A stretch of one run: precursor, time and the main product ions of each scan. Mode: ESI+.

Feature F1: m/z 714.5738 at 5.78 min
MZ: 184.074 relInt: 35, MZ: 542.490 relInt: 21, MZ: 573.488 relInt: 14, MZ: 666.482 relInt: 40, MZ: 667.488 relInt: 3, MZ: 703.574 relInt: 100, MZ: 704.579 relInt: 10

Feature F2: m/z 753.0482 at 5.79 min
MZ: 184.073 relInt: 48, MZ: 542.495 relInt: 21, MZ: 619.461 relInt: 14, MZ: 666.473 relInt: 18, MZ: 703.569 relInt: 84, MZ: 704.572 relInt: 11, MZ: 725.555 relInt: 100, MZ: 726.559 relInt: 15, MZ: 743.462 relInt: 11, MZ: 753.050 relInt: 33

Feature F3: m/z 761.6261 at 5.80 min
MZ: 184.073 relInt: 24, MZ: 703.575 relInt: 100, MZ: 761.615 relInt: 24

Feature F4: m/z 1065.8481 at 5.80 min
MZ: 184.073 relInt: 13, MZ: 542.491 relInt: 4, MZ: 666.485 relInt: 8, MZ: 703.571 relInt: 100, MZ: 704.578 relInt: 5, MZ: 725.555 relInt: 55, MZ: 726.562 relInt: 6, MZ: 1065.840 relInt: 37

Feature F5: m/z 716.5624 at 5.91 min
MZ: 184.073 relInt: 24, MZ: 264.268 relInt: 8, MZ: 506.496 relInt: 2, MZ: 518.492 relInt: 11, MZ: 520.511 relInt: 2, MZ: 536.502 relInt: 13, MZ: 554.513 relInt: 2, MZ: 575.494 relInt: 2, MZ: 698.556 relInt: 32, MZ: 716.560 relInt: 100

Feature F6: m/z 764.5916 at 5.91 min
MZ: 184.073 relInt: 56, MZ: 337.274 relInt: 7, MZ: 623.504 relInt: 100, MZ: 706.537 relInt: 58

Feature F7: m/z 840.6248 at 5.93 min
MZ: 184.073 relInt: 13, MZ: 782.569 relInt: 100

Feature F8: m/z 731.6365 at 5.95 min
MZ: 125.000 relInt: 5, MZ: 184.073 relInt: 100, MZ: 185.076 relInt: 55, MZ: 186.078 relInt: 27, MZ: 713.584 relInt: 11, MZ: 729.261 relInt: 5

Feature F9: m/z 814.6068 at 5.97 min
MZ: 184.073 relInt: 24, MZ: 341.305 relInt: 4, MZ: 342.309 relInt: 4, MZ: 627.535 relInt: 12, MZ: 628.536 relInt: 19, MZ: 629.542 relInt: 100, MZ: 673.518 relInt: 10, MZ: 754.535 relInt: 3, MZ: 756.553 relInt: 57

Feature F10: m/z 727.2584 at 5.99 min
MZ: 522.527 relInt: 4, MZ: 544.509 relInt: 39, MZ: 586.496 relInt: 5, MZ: 667.494 relInt: 5, MZ: 668.497 relInt: 100

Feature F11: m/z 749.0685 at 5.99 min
MZ: 184.073 relInt: 8, MZ: 372.098 relInt: 4, MZ: 432.066 relInt: 5, MZ: 496.340 relInt: 2, MZ: 546.535 relInt: 2, MZ: 547.534 relInt: 14, MZ: 727.565 relInt: 2, MZ: 732.547 relInt: 24, MZ: 732.565 relInt: 29, MZ: 749.062 relInt: 100

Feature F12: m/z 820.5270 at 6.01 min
MZ: 184.073 relInt: 39, MZ: 732.553 relInt: 15, MZ: 733.550 relInt: 100, MZ: 761.436 relInt: 5

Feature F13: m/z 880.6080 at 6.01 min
MZ: 184.074 relInt: 7, MZ: 490.387 relInt: 24, MZ: 603.531 relInt: 100, MZ: 806.571 relInt: 5, MZ: 807.566 relInt: 29, MZ: 820.523 relInt: 4, MZ: 822.589 relInt: 11, MZ: 863.564 relInt: 13, MZ: 880.606 relInt: 15

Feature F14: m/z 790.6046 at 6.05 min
MZ: 184.072 relInt: 40, MZ: 369.352 relInt: 3, MZ: 605.540 relInt: 10, MZ: 649.519 relInt: 16, MZ: 732.552 relInt: 100, MZ: 756.555 relInt: 3

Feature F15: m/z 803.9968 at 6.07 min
MZ: 184.073 relInt: 69, MZ: 185.075 relInt: 7, MZ: 621.487 relInt: 12, MZ: 745.481 relInt: 14, MZ: 782.563 relInt: 78, MZ: 783.576 relInt: 100, MZ: 784.578 relInt: 52

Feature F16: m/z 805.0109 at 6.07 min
MZ: 184.074 relInt: 100, MZ: 599.505 relInt: 16, MZ: 621.487 relInt: 52, MZ: 622.492 relInt: 22, MZ: 717.589 relInt: 38, MZ: 745.479 relInt: 61, MZ: 782.555 relInt: 20, MZ: 783.575 relInt: 31, MZ: 784.566 relInt: 31, MZ: 785.593 relInt: 16

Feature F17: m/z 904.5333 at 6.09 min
MZ: 341.305 relInt: 3, MZ: 627.533 relInt: 72, MZ: 648.299 relInt: 2, MZ: 844.511 relInt: 4, MZ: 887.566 relInt: 14, MZ: 904.535 relInt: 100

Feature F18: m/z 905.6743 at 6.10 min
MZ: 184.074 relInt: 6, MZ: 627.531 relInt: 7, MZ: 628.538 relInt: 34, MZ: 806.567 relInt: 100, MZ: 888.567 relInt: 6

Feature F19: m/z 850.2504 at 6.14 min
MZ: 267.001 relInt: 4, MZ: 281.051 relInt: 10, MZ: 341.018 relInt: 10, MZ: 355.070 relInt: 41, MZ: 371.101 relInt: 28, MZ: 429.088 relInt: 14, MZ: 445.120 relInt: 17, MZ: 503.107 relInt: 6, MZ: 815.210 relInt: 17, MZ: 850.251 relInt: 100

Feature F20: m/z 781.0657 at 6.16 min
MZ: 184.073 relInt: 100, MZ: 597.480 relInt: 59, MZ: 598.487 relInt: 39, MZ: 721.478 relInt: 60, MZ: 722.481 relInt: 48, MZ: 758.570 relInt: 75, MZ: 759.573 relInt: 54, MZ: 760.578 relInt: 86, MZ: 761.576 relInt: 48, MZ: 762.583 relInt: 16

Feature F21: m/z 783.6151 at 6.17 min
MZ: 86.098 relInt: 3, MZ: 125.000 relInt: 8, MZ: 184.073 relInt: 100, MZ: 185.075 relInt: 42, MZ: 497.342 relInt: 3, MZ: 781.071 relInt: 11

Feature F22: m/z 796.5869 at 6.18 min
MZ: 162.955 relInt: 1, MZ: 184.073 relInt: 15, MZ: 198.090 relInt: 1, MZ: 613.467 relInt: 1, MZ: 737.451 relInt: 7, MZ: 783.575 relInt: 1, MZ: 796.578 relInt: 100

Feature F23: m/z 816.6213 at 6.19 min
MZ: 184.073 relInt: 14, MZ: 758.567 relInt: 100, MZ: 816.612 relInt: 28

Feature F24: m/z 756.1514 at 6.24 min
MZ: 125.000 relInt: 5, MZ: 184.073 relInt: 100, MZ: 185.076 relInt: 8, MZ: 731.595 relInt: 3, MZ: 753.590 relInt: 4

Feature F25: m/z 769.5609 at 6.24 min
MZ: 184.073 relInt: 47, MZ: 185.076 relInt: 4, MZ: 597.483 relInt: 8, MZ: 600.504 relInt: 5, MZ: 721.475 relInt: 16, MZ: 758.567 relInt: 100, MZ: 759.569 relInt: 11

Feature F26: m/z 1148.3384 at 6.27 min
MZ: 184.073 relInt: 12, MZ: 746.537 relInt: 7, MZ: 758.567 relInt: 100, MZ: 759.567 relInt: 17, MZ: 760.574 relInt: 10, MZ: 780.549 relInt: 82, MZ: 784.595 relInt: 37, MZ: 785.588 relInt: 17, MZ: 806.542 relInt: 12, MZ: 1148.337 relInt: 30

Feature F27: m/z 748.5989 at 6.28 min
MZ: 184.074 relInt: 100, MZ: 185.077 relInt: 31, MZ: 186.077 relInt: 11, MZ: 359.259 relInt: 10, MZ: 361.274 relInt: 87, MZ: 388.262 relInt: 57, MZ: 390.277 relInt: 7, MZ: 484.286 relInt: 7, MZ: 607.507 relInt: 49, MZ: 730.523 relInt: 6

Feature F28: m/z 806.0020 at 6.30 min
MZ: 146.981 relInt: 4, MZ: 184.073 relInt: 85, MZ: 185.078 relInt: 4, MZ: 601.519 relInt: 10, MZ: 623.498 relInt: 40, MZ: 747.488 relInt: 54, MZ: 784.583 relInt: 72, MZ: 785.588 relInt: 100, MZ: 786.590 relInt: 44

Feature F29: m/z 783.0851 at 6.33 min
MZ: 184.073 relInt: 100, MZ: 185.076 relInt: 7, MZ: 758.564 relInt: 5, MZ: 759.575 relInt: 4, MZ: 780.548 relInt: 5, MZ: 781.554 relInt: 3

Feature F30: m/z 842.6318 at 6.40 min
MZ: 184.073 relInt: 12, MZ: 784.584 relInt: 100, MZ: 842.635 relInt: 23

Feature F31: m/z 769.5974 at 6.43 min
MZ: 184.073 relInt: 62, MZ: 185.076 relInt: 21, MZ: 186.078 relInt: 14, MZ: 579.534 relInt: 10, MZ: 580.536 relInt: 100, MZ: 626.521 relInt: 4, MZ: 628.526 relInt: 19, MZ: 752.550 relInt: 9, MZ: 753.588 relInt: 5, MZ: 754.588 relInt: 4

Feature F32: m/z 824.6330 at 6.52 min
MZ: 184.073 relInt: 88, MZ: 185.076 relInt: 18, MZ: 186.078 relInt: 6, MZ: 737.587 relInt: 6, MZ: 766.569 relInt: 100

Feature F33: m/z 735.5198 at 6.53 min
MZ: 125.000 relInt: 5, MZ: 184.073 relInt: 100, MZ: 185.076 relInt: 34, MZ: 733.226 relInt: 6

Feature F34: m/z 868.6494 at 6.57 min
MZ: 184.074 relInt: 13, MZ: 768.586 relInt: 5, MZ: 769.591 relInt: 8, MZ: 785.580 relInt: 3, MZ: 810.598 relInt: 100, MZ: 868.651 relInt: 32

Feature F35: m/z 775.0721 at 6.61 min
MZ: 184.073 relInt: 5, MZ: 385.273 relInt: 100, MZ: 386.275 relInt: 64, MZ: 390.276 relInt: 56, MZ: 391.280 relInt: 25, MZ: 508.279 relInt: 6, MZ: 509.286 relInt: 6, MZ: 633.522 relInt: 13, MZ: 634.528 relInt: 32, MZ: 760.578 relInt: 7

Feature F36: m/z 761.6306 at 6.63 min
MZ: 86.099 relInt: 5, MZ: 125.001 relInt: 11, MZ: 184.073 relInt: 100, MZ: 184.857 relInt: 5, MZ: 184.961 relInt: 6, MZ: 185.075 relInt: 41, MZ: 496.341 relInt: 3, MZ: 497.343 relInt: 4, MZ: 759.159 relInt: 19

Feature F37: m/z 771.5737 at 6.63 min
MZ: 184.074 relInt: 100, MZ: 185.076 relInt: 15, MZ: 599.499 relInt: 7, MZ: 723.495 relInt: 11, MZ: 760.585 relInt: 69, MZ: 761.589 relInt: 8

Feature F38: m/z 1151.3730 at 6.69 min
MZ: 184.072 relInt: 9, MZ: 733.613 relInt: 6, MZ: 756.584 relInt: 6, MZ: 760.586 relInt: 95, MZ: 761.589 relInt: 24, MZ: 770.604 relInt: 10, MZ: 782.564 relInt: 100, MZ: 783.568 relInt: 13, MZ: 786.591 relInt: 8, MZ: 787.578 relInt: 7

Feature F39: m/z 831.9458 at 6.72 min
MZ: 184.073 relInt: 77, MZ: 185.077 relInt: 7, MZ: 649.521 relInt: 67, MZ: 772.563 relInt: 6, MZ: 773.505 relInt: 62, MZ: 786.627 relInt: 11, MZ: 810.601 relInt: 100, MZ: 811.604 relInt: 94, MZ: 812.598 relInt: 19, MZ: 812.623 relInt: 11

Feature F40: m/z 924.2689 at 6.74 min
MZ: 223.064 relInt: 3, MZ: 281.051 relInt: 7, MZ: 341.020 relInt: 9, MZ: 355.070 relInt: 21, MZ: 371.098 relInt: 20, MZ: 429.090 relInt: 19, MZ: 445.118 relInt: 16, MZ: 519.132 relInt: 3, MZ: 889.235 relInt: 12, MZ: 924.271 relInt: 100

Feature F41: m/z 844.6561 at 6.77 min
MZ: 184.072 relInt: 14, MZ: 786.598 relInt: 100

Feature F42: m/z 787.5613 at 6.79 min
MZ: 86.098 relInt: 4, MZ: 125.000 relInt: 10, MZ: 184.072 relInt: 100, MZ: 184.961 relInt: 5, MZ: 185.075 relInt: 38, MZ: 525.374 relInt: 5, MZ: 785.091 relInt: 19

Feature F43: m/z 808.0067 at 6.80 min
MZ: 184.072 relInt: 40, MZ: 185.076 relInt: 5, MZ: 625.515 relInt: 11, MZ: 749.507 relInt: 12, MZ: 786.597 relInt: 72, MZ: 787.600 relInt: 100, MZ: 788.603 relInt: 45

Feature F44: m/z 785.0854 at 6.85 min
MZ: 184.074 relInt: 100, MZ: 185.076 relInt: 11, MZ: 760.578 relInt: 7, MZ: 761.586 relInt: 8, MZ: 782.101 relInt: 4, MZ: 782.569 relInt: 9, MZ: 783.566 relInt: 8

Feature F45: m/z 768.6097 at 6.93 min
MZ: 341.305 relInt: 17, MZ: 627.532 relInt: 100

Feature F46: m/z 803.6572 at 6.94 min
MZ: 184.073 relInt: 21, MZ: 744.584 relInt: 7, MZ: 745.591 relInt: 76, MZ: 803.650 relInt: 100

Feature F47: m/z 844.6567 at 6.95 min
MZ: 184.073 relInt: 12, MZ: 604.536 relInt: 7, MZ: 745.560 relInt: 10, MZ: 786.599 relInt: 100

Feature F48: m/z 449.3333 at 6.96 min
MZ: 59.064 relInt: 64, MZ: 100.115 relInt: 7, MZ: 350.340 relInt: 34, MZ: 366.214 relInt: 3, MZ: 366.272 relInt: 3, MZ: 405.384 relInt: 4, MZ: 406.353 relInt: 5, MZ: 406.381 relInt: 10, MZ: 407.382 relInt: 67, MZ: 449.338 relInt: 100

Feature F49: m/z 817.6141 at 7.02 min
MZ: 184.073 relInt: 6, MZ: 185.077 relInt: 1, MZ: 186.078 relInt: 1, MZ: 634.530 relInt: 2, MZ: 758.520 relInt: 11, MZ: 759.582 relInt: 3, MZ: 759.638 relInt: 11, MZ: 800.615 relInt: 2, MZ: 812.635 relInt: 1, MZ: 817.607 relInt: 100

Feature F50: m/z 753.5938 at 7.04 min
MZ: 364.261 relInt: 40, MZ: 365.264 relInt: 27, MZ: 389.305 relInt: 69, MZ: 390.307 relInt: 100, MZ: 512.311 relInt: 4, MZ: 513.315 relInt: 7, MZ: 611.532 relInt: 3, MZ: 612.542 relInt: 44, MZ: 735.548 relInt: 6

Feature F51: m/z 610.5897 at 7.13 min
MZ: 59.063 relInt: 19, MZ: 264.263 relInt: 2, MZ: 338.280 relInt: 3, MZ: 339.279 relInt: 3, MZ: 369.342 relInt: 2, MZ: 369.355 relInt: 2, MZ: 534.531 relInt: 3, MZ: 575.494 relInt: 12, MZ: 593.504 relInt: 3, MZ: 610.588 relInt: 100

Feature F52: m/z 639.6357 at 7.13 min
MZ: 88.113 relInt: 35, MZ: 264.269 relInt: 15, MZ: 282.278 relInt: 3, MZ: 282.290 relInt: 3, MZ: 311.294 relInt: 3, MZ: 516.511 relInt: 4, MZ: 534.520 relInt: 45, MZ: 540.533 relInt: 7, MZ: 552.536 relInt: 21, MZ: 639.636 relInt: 100

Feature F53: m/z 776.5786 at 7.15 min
MZ: 184.073 relInt: 7, MZ: 307.299 relInt: 4, MZ: 385.273 relInt: 100, MZ: 392.294 relInt: 51, MZ: 508.281 relInt: 7, MZ: 635.538 relInt: 31, MZ: 758.547 relInt: 4

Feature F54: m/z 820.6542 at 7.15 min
MZ: 184.073 relInt: 36, MZ: 761.536 relInt: 9, MZ: 762.600 relInt: 100

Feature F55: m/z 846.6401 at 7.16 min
MZ: 184.073 relInt: 14, MZ: 788.615 relInt: 100, MZ: 846.646 relInt: 51

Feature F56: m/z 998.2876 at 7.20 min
MZ: 281.052 relInt: 5, MZ: 341.019 relInt: 5, MZ: 355.071 relInt: 17, MZ: 371.102 relInt: 19, MZ: 429.089 relInt: 14, MZ: 445.120 relInt: 12, MZ: 503.107 relInt: 7, MZ: 519.139 relInt: 2, MZ: 963.251 relInt: 11, MZ: 998.289 relInt: 100

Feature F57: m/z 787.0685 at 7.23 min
MZ: 125.000 relInt: 3, MZ: 184.073 relInt: 100, MZ: 185.076 relInt: 14, MZ: 768.644 relInt: 4

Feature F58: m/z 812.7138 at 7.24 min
MZ: 125.000 relInt: 6, MZ: 184.073 relInt: 100, MZ: 185.076 relInt: 40, MZ: 794.661 relInt: 19, MZ: 810.073 relInt: 9

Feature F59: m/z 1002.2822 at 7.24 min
MZ: 266.997 relInt: 5, MZ: 283.052 relInt: 4, MZ: 342.015 relInt: 6, MZ: 355.075 relInt: 6, MZ: 357.068 relInt: 11, MZ: 373.097 relInt: 12, MZ: 430.082 relInt: 5, MZ: 431.092 relInt: 5, MZ: 967.263 relInt: 12, MZ: 1002.286 relInt: 100

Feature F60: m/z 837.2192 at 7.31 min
MZ: 184.073 relInt: 7, MZ: 355.071 relInt: 6, MZ: 356.071 relInt: 8, MZ: 357.068 relInt: 7, MZ: 371.102 relInt: 6, MZ: 372.103 relInt: 9, MZ: 373.101 relInt: 8, MZ: 654.554 relInt: 6, MZ: 778.546 relInt: 10, MZ: 837.217 relInt: 100

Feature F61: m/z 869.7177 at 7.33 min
MZ: 184.073 relInt: 14, MZ: 811.666 relInt: 100, MZ: 869.718 relInt: 13

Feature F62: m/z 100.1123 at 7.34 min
MZ: 53.043 relInt: 4, MZ: 55.058 relInt: 100, MZ: 83.088 relInt: 77, MZ: 100.114 relInt: 67

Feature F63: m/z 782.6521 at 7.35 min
MZ: 184.073 relInt: 89, MZ: 236.238 relInt: 12, MZ: 584.573 relInt: 9, MZ: 599.498 relInt: 9, MZ: 602.584 relInt: 38, MZ: 620.587 relInt: 10, MZ: 641.575 relInt: 45, MZ: 723.494 relInt: 13, MZ: 723.547 relInt: 9, MZ: 764.633 relInt: 100

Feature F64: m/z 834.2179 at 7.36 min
MZ: 184.074 relInt: 7, MZ: 281.053 relInt: 6, MZ: 341.018 relInt: 4, MZ: 355.068 relInt: 18, MZ: 371.100 relInt: 22, MZ: 429.093 relInt: 8, MZ: 445.119 relInt: 9, MZ: 651.588 relInt: 5, MZ: 775.579 relInt: 14, MZ: 834.217 relInt: 100

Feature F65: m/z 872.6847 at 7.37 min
MZ: 184.073 relInt: 14, MZ: 814.629 relInt: 100

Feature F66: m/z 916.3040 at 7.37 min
MZ: 184.080 relInt: 8, MZ: 774.679 relInt: 9, MZ: 814.642 relInt: 10, MZ: 815.623 relInt: 26, MZ: 815.642 relInt: 11, MZ: 817.642 relInt: 14, MZ: 834.584 relInt: 8, MZ: 834.652 relInt: 15, MZ: 881.690 relInt: 10, MZ: 916.302 relInt: 100

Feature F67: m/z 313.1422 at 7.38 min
MZ: 59.061 relInt: 4, MZ: 88.111 relInt: 3, MZ: 91.055 relInt: 85, MZ: 121.034 relInt: 9, MZ: 149.024 relInt: 100, MZ: 205.086 relInt: 28, MZ: 296.162 relInt: 3, MZ: 313.141 relInt: 54

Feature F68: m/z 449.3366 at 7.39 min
MZ: 59.064 relInt: 46, MZ: 162.945 relInt: 4, MZ: 250.257 relInt: 5, MZ: 350.339 relInt: 17, MZ: 366.216 relInt: 4, MZ: 410.308 relInt: 9, MZ: 419.312 relInt: 54, MZ: 419.808 relInt: 5, MZ: 420.311 relInt: 4, MZ: 449.336 relInt: 100

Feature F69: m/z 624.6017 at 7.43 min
MZ: 59.063 relInt: 15, MZ: 268.299 relInt: 3, MZ: 327.266 relInt: 5, MZ: 407.323 relInt: 3, MZ: 525.551 relInt: 11, MZ: 548.545 relInt: 8, MZ: 589.491 relInt: 3, MZ: 589.521 relInt: 2, MZ: 606.596 relInt: 10, MZ: 624.604 relInt: 100

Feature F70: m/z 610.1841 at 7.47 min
MZ: 147.065 relInt: 4, MZ: 221.084 relInt: 17, MZ: 266.999 relInt: 15, MZ: 281.051 relInt: 18, MZ: 355.070 relInt: 82, MZ: 400.985 relInt: 11, MZ: 415.036 relInt: 8, MZ: 575.500 relInt: 6, MZ: 577.126 relInt: 4, MZ: 610.182 relInt: 100

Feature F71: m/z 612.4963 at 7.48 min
MZ: 221.083 relInt: 17, MZ: 266.997 relInt: 23, MZ: 268.995 relInt: 20, MZ: 281.051 relInt: 16, MZ: 312.261 relInt: 17, MZ: 355.071 relInt: 42, MZ: 356.069 relInt: 32, MZ: 357.068 relInt: 100, MZ: 369.351 relInt: 39, MZ: 577.507 relInt: 62

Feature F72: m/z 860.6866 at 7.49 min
MZ: 184.072 relInt: 13, MZ: 773.630 relInt: 15, MZ: 800.667 relInt: 4, MZ: 801.521 relInt: 4, MZ: 802.631 relInt: 100, MZ: 821.644 relInt: 6, MZ: 822.658 relInt: 5, MZ: 829.639 relInt: 4, MZ: 830.635 relInt: 3

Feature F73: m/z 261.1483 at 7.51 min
MZ: 98.976 relInt: 100, MZ: 99.979 relInt: 58, MZ: 140.004 relInt: 31, MZ: 141.005 relInt: 35, MZ: 141.038 relInt: 29, MZ: 158.991 relInt: 17, MZ: 159.033 relInt: 12, MZ: 160.037 relInt: 49, MZ: 201.070 relInt: 33, MZ: 201.096 relInt: 33

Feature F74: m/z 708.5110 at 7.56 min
MZ: 439.202 relInt: 4, MZ: 495.267 relInt: 20, MZ: 551.328 relInt: 27, MZ: 607.390 relInt: 42, MZ: 663.452 relInt: 85, MZ: 708.510 relInt: 100

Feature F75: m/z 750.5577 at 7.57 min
MZ: 88.114 relInt: 31, MZ: 495.263 relInt: 2, MZ: 551.328 relInt: 4, MZ: 607.390 relInt: 7, MZ: 663.452 relInt: 14, MZ: 748.159 relInt: 4, MZ: 750.552 relInt: 100

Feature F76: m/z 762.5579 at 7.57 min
MZ: 83.087 relInt: 1, MZ: 100.113 relInt: 14, MZ: 184.073 relInt: 2, MZ: 439.202 relInt: 1, MZ: 495.265 relInt: 6, MZ: 551.328 relInt: 10, MZ: 607.390 relInt: 17, MZ: 663.452 relInt: 38, MZ: 760.119 relInt: 2, MZ: 762.555 relInt: 100

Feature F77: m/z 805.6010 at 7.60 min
MZ: 143.155 relInt: 100, MZ: 184.072 relInt: 33, MZ: 385.270 relInt: 46, MZ: 386.278 relInt: 67, MZ: 420.322 relInt: 34, MZ: 421.322 relInt: 27, MZ: 641.635 relInt: 10, MZ: 664.575 relInt: 28, MZ: 774.627 relInt: 12, MZ: 797.606 relInt: 10

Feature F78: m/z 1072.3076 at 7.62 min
MZ: 281.051 relInt: 4, MZ: 341.018 relInt: 4, MZ: 355.071 relInt: 15, MZ: 371.101 relInt: 15, MZ: 429.089 relInt: 10, MZ: 445.119 relInt: 12, MZ: 503.109 relInt: 5, MZ: 519.137 relInt: 2, MZ: 1037.267 relInt: 12, MZ: 1072.304 relInt: 100

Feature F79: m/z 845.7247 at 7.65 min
MZ: 184.073 relInt: 17, MZ: 787.665 relInt: 100, MZ: 845.716 relInt: 21

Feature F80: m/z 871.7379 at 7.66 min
MZ: 184.073 relInt: 15, MZ: 813.682 relInt: 100, MZ: 871.733 relInt: 16

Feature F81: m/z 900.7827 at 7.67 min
MZ: 184.072 relInt: 31, MZ: 813.681 relInt: 100, MZ: 900.777 relInt: 14

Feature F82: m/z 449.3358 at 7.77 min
MZ: 59.063 relInt: 60, MZ: 162.945 relInt: 2, MZ: 350.344 relInt: 14, MZ: 366.220 relInt: 2, MZ: 418.827 relInt: 3, MZ: 419.303 relInt: 7, MZ: 419.330 relInt: 7, MZ: 449.337 relInt: 100

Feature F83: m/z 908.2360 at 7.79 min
MZ: 266.998 relInt: 2, MZ: 281.051 relInt: 4, MZ: 341.017 relInt: 5, MZ: 355.069 relInt: 20, MZ: 371.101 relInt: 23, MZ: 429.087 relInt: 10, MZ: 445.121 relInt: 14, MZ: 519.138 relInt: 2, MZ: 850.664 relInt: 6, MZ: 908.236 relInt: 100

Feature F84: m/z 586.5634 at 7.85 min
MZ: 285.242 relInt: 3, MZ: 313.274 relInt: 100, MZ: 341.304 relInt: 4, MZ: 551.502 relInt: 100, MZ: 569.511 relInt: 8

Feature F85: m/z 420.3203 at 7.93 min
MZ: 149.024 relInt: 4, MZ: 162.947 relInt: 10, MZ: 184.075 relInt: 3, MZ: 222.019 relInt: 3, MZ: 250.255 relInt: 4, MZ: 264.270 relInt: 7, MZ: 325.043 relInt: 8, MZ: 403.231 relInt: 4, MZ: 411.314 relInt: 18, MZ: 420.319 relInt: 100

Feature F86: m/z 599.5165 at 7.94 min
MZ: 59.063 relInt: 16, MZ: 231.097 relInt: 8, MZ: 314.280 relInt: 3, MZ: 326.275 relInt: 3, MZ: 507.572 relInt: 4, MZ: 564.496 relInt: 1, MZ: 599.514 relInt: 100

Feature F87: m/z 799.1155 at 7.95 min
MZ: 149.026 relInt: 14, MZ: 184.075 relInt: 100, MZ: 278.279 relInt: 25, MZ: 391.282 relInt: 50, MZ: 430.353 relInt: 25, MZ: 618.623 relInt: 7, MZ: 799.125 relInt: 92

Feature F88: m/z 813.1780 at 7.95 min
MZ: 184.073 relInt: 100, MZ: 640.593 relInt: 5, MZ: 641.607 relInt: 5, MZ: 764.595 relInt: 7, MZ: 765.599 relInt: 11, MZ: 794.672 relInt: 5, MZ: 795.679 relInt: 6, MZ: 801.681 relInt: 42, MZ: 802.690 relInt: 36, MZ: 813.174 relInt: 24

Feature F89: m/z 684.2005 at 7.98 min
MZ: 147.066 relInt: 3, MZ: 207.033 relInt: 6, MZ: 221.085 relInt: 11, MZ: 266.999 relInt: 5, MZ: 281.052 relInt: 7, MZ: 341.018 relInt: 35, MZ: 355.070 relInt: 26, MZ: 400.985 relInt: 5, MZ: 429.089 relInt: 58, MZ: 684.201 relInt: 100

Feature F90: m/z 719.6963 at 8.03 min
MZ: 262.252 relInt: 19, MZ: 321.209 relInt: 6, MZ: 584.575 relInt: 9, MZ: 602.585 relInt: 100, MZ: 620.594 relInt: 34, MZ: 659.489 relInt: 9, MZ: 719.696 relInt: 27

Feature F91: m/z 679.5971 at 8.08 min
MZ: 59.064 relInt: 100, MZ: 369.353 relInt: 7, MZ: 379.284 relInt: 6, MZ: 380.289 relInt: 8, MZ: 579.589 relInt: 8, MZ: 580.592 relInt: 15, MZ: 602.520 relInt: 6, MZ: 602.590 relInt: 11, MZ: 603.601 relInt: 7, MZ: 661.628 relInt: 6

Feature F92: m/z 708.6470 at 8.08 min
MZ: 88.077 relInt: 8, MZ: 88.114 relInt: 26, MZ: 100.113 relInt: 7, MZ: 262.252 relInt: 3, MZ: 591.589 relInt: 11, MZ: 603.587 relInt: 17, MZ: 607.386 relInt: 5, MZ: 621.602 relInt: 6, MZ: 663.451 relInt: 8, MZ: 708.643 relInt: 100

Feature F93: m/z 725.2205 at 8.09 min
MZ: 59.062 relInt: 15, MZ: 335.119 relInt: 15, MZ: 335.137 relInt: 10, MZ: 413.267 relInt: 15, MZ: 542.493 relInt: 10, MZ: 643.532 relInt: 100, MZ: 643.563 relInt: 27, MZ: 665.441 relInt: 25, MZ: 666.466 relInt: 35, MZ: 666.497 relInt: 8

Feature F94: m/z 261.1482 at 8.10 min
MZ: 98.976 relInt: 100, MZ: 99.979 relInt: 28, MZ: 140.001 relInt: 17, MZ: 141.008 relInt: 21, MZ: 141.044 relInt: 17, MZ: 158.998 relInt: 15, MZ: 159.035 relInt: 34, MZ: 159.995 relInt: 22, MZ: 160.031 relInt: 24, MZ: 201.063 relInt: 52

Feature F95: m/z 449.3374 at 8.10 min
MZ: 59.063 relInt: 68, MZ: 350.338 relInt: 15, MZ: 410.337 relInt: 3, MZ: 419.337 relInt: 6, MZ: 449.335 relInt: 100

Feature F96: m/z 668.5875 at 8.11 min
MZ: 100.114 relInt: 1, MZ: 264.272 relInt: 1, MZ: 265.246 relInt: 1, MZ: 282.277 relInt: 4, MZ: 300.295 relInt: 1, MZ: 632.651 relInt: 2, MZ: 633.569 relInt: 1, MZ: 650.637 relInt: 25, MZ: 666.538 relInt: 2, MZ: 668.591 relInt: 100

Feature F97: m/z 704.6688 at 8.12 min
MZ: 184.073 relInt: 25, MZ: 185.076 relInt: 9, MZ: 317.213 relInt: 8, MZ: 335.230 relInt: 6, MZ: 369.352 relInt: 10, MZ: 370.348 relInt: 12, MZ: 370.362 relInt: 8, MZ: 646.619 relInt: 9, MZ: 687.545 relInt: 9, MZ: 704.663 relInt: 100

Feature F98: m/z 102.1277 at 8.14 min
MZ: 57.076 relInt: 1, MZ: 58.068 relInt: 12, MZ: 60.048 relInt: 29, MZ: 60.085 relInt: 32, MZ: 72.083 relInt: 2, MZ: 74.099 relInt: 7, MZ: 102.130 relInt: 100

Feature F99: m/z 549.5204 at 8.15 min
MZ: 107.050 relInt: 16, MZ: 149.060 relInt: 34, MZ: 150.064 relInt: 8, MZ: 167.072 relInt: 17, MZ: 168.074 relInt: 8, MZ: 419.351 relInt: 20, MZ: 420.355 relInt: 70, MZ: 475.414 relInt: 14, MZ: 476.418 relInt: 100, MZ: 532.477 relInt: 21

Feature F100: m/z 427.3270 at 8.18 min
MZ: 162.945 relInt: 12, MZ: 184.071 relInt: 2, MZ: 185.114 relInt: 4, MZ: 222.021 relInt: 5, MZ: 264.268 relInt: 8, MZ: 295.212 relInt: 2, MZ: 308.216 relInt: 1, MZ: 406.343 relInt: 3, MZ: 418.322 relInt: 25, MZ: 427.330 relInt: 100

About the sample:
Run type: pooled QC
Method: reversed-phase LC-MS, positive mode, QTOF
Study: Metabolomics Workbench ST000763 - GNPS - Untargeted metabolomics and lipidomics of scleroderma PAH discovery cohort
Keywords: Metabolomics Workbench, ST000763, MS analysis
